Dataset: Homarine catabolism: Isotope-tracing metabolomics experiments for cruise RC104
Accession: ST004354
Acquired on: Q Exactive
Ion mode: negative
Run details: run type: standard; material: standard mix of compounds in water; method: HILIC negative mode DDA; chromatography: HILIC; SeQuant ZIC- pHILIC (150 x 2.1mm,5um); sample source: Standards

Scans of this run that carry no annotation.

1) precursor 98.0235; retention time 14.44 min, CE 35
strong (>30%): 98.0236
weak (<5%): 54.1944 55.3809 68.7264 86.9765 89.6423

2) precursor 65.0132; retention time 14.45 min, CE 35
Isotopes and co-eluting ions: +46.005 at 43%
strong (>30%): 65.0133
weak (<5%): 63.9613 64.0055 64.9691

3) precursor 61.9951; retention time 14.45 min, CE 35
strong (>30%): 61.9871
medium (5-30%): 61.9951
weak (<5%): 60.9919

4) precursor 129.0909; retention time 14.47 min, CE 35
strong (>30%): 129.0910
medium (5-30%): 65.0132 72.0835

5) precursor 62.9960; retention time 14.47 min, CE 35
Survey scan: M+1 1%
strong (>30%): 62.9961
weak (<5%): 60.9919

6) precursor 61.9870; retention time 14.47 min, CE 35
strong (>30%): 61.9872
medium (5-30%): 61.9952
weak (<5%): 60.9919

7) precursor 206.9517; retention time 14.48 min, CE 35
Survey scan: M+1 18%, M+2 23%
strong (>30%): 206.9518
medium (5-30%): 132.9832
weak (<5%): 74.9925 140.9647 188.9410

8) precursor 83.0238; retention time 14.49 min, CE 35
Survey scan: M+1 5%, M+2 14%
strong (>30%): 83.0239
weak (<5%): 50.0705 56.0004 65.0133

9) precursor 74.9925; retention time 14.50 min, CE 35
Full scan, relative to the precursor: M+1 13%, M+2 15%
strong (>30%): 74.9926
weak (<5%): 59.9661

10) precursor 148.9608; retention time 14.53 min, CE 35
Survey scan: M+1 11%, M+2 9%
strong (>30%): 74.9926 148.9609
weak (<5%): 59.0126 65.9973 72.9918 75.9934 81.9713 87.0075 90.9701 103.9021 106.0398

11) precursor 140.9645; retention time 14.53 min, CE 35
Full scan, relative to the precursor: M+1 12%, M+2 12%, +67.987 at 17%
strong (>30%): 74.9926
weak (<5%): 63.9612 75.9933 76.9967 99.0551 140.9647

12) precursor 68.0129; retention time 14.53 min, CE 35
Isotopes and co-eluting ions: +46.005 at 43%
strong (>30%): 50.0024 68.0130
weak (<5%): 65.9038 65.9973

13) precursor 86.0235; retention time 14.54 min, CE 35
strong (>30%): 86.0235
medium (5-30%): 68.8935 68.9285 68.9628 68.9789 70.0091 71.8921

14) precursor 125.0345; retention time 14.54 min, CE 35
strong (>30%): 58.0287 74.9767 125.0349

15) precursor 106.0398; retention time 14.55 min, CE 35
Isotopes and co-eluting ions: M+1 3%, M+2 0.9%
strong (>30%): 106.0399
medium (5-30%): 64.0180 65.0133
weak (<5%): 54.0273 59.9953 80.0950 102.9221 103.9191

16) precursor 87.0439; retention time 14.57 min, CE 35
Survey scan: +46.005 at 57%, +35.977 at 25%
strong (>30%): 87.0439
weak (<5%): 56.0092 60.9240 65.0407 81.9319

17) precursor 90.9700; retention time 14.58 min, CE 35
strong (>30%): 90.9701
medium (5-30%): 74.9895
weak (<5%): 50.0024 59.9660 63.0548

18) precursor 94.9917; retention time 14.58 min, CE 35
strong (>30%): 76.9688 94.9918
weak (<5%): 58.9707

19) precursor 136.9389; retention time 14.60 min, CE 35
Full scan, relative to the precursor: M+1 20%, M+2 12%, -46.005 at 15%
strong (>30%): 136.9390
weak (<5%): 78.9577 93.0332

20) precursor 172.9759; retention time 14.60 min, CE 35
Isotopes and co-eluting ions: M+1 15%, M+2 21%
strong (>30%): 74.9926 132.9832 154.9588 172.9760
medium (5-30%): 90.9701 132.0557 154.9473
weak (<5%): 65.0133 67.0289 81.0446 89.9203 91.0288 94.9793 100.0564 105.0446 106.0396 111.9949 119.0238 131.0351 133.9841 146.0349 146.0716 149.9618

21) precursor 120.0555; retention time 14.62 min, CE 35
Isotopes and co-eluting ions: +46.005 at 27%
strong (>30%): 94.9919 120.0556
medium (5-30%): 79.0290
weak (<5%): 61.9871 65.0132 74.9189 90.1074 92.0246

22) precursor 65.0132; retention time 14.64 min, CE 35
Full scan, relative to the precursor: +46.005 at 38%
strong (>30%): 65.0133
weak (<5%): 51.9766

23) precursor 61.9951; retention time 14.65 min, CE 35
strong (>30%): 61.9872
medium (5-30%): 61.9952
weak (<5%): 60.9919

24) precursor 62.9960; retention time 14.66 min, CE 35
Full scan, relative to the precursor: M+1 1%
strong (>30%): 62.9961
weak (<5%): 60.9919

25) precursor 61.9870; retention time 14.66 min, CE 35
strong (>30%): 61.9872
medium (5-30%): 61.9952
weak (<5%): 60.9919

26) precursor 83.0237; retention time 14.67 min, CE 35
strong (>30%): 83.0238
weak (<5%): 56.0004 65.0132 65.9974

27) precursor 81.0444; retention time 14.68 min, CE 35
strong (>30%): 81.0446
medium (5-30%): 65.0133
weak (<5%): 64.0181 64.0794 78.8939 78.9578

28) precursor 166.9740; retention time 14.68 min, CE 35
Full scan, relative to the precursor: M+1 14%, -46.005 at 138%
strong (>30%): 78.9578
weak (<5%): 68.9945 74.9926 151.0060

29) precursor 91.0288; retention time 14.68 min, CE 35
strong (>30%): 74.9895 91.0289
medium (5-30%): 50.0024 59.9660 75.9611
weak (<5%): 86.0062

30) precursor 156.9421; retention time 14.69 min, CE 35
strong (>30%): 90.9701
medium (5-30%): 74.9925 92.0493 93.0527 130.0400
weak (<5%): 65.0133 78.9721 79.9799 89.0133 91.0289 115.0289 133.9840 134.9604

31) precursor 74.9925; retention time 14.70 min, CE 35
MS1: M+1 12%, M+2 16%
strong (>30%): 74.9925
weak (<5%): 59.9660

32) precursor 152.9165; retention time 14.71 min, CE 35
strong (>30%): 152.9167
weak (<5%): 74.9925 94.9917 134.9595 134.9721

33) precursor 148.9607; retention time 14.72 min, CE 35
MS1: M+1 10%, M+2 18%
strong (>30%): 74.9926 148.9609
weak (<5%): 72.9919 75.9933 78.9578 87.0075 90.9700 94.9917 106.0398 108.0551

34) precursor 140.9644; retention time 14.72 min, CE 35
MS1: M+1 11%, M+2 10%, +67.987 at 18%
strong (>30%): 74.9926
medium (5-30%): 63.9612
weak (<5%): 75.9934 99.0552 114.0086

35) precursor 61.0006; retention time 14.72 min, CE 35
strong (>30%): 60.9918

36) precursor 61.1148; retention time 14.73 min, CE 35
strong (>30%): 60.9919

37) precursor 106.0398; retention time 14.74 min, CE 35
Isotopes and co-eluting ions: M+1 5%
strong (>30%): 106.0399
medium (5-30%): 64.0180 65.0133
weak (<5%): 59.9953 79.0290 102.9221

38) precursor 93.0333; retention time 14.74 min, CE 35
strong (>30%): 93.0333
medium (5-30%): 65.0133
weak (<5%): 65.0384 65.9973 66.0085 66.0167 73.0103 74.9895 90.9701

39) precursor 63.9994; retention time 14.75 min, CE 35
strong (>30%): 63.9995
weak (<5%): 53.0332

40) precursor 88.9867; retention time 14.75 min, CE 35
strong (>30%): 60.9919 88.9867
medium (5-30%): 67.0458 73.0756 74.9926
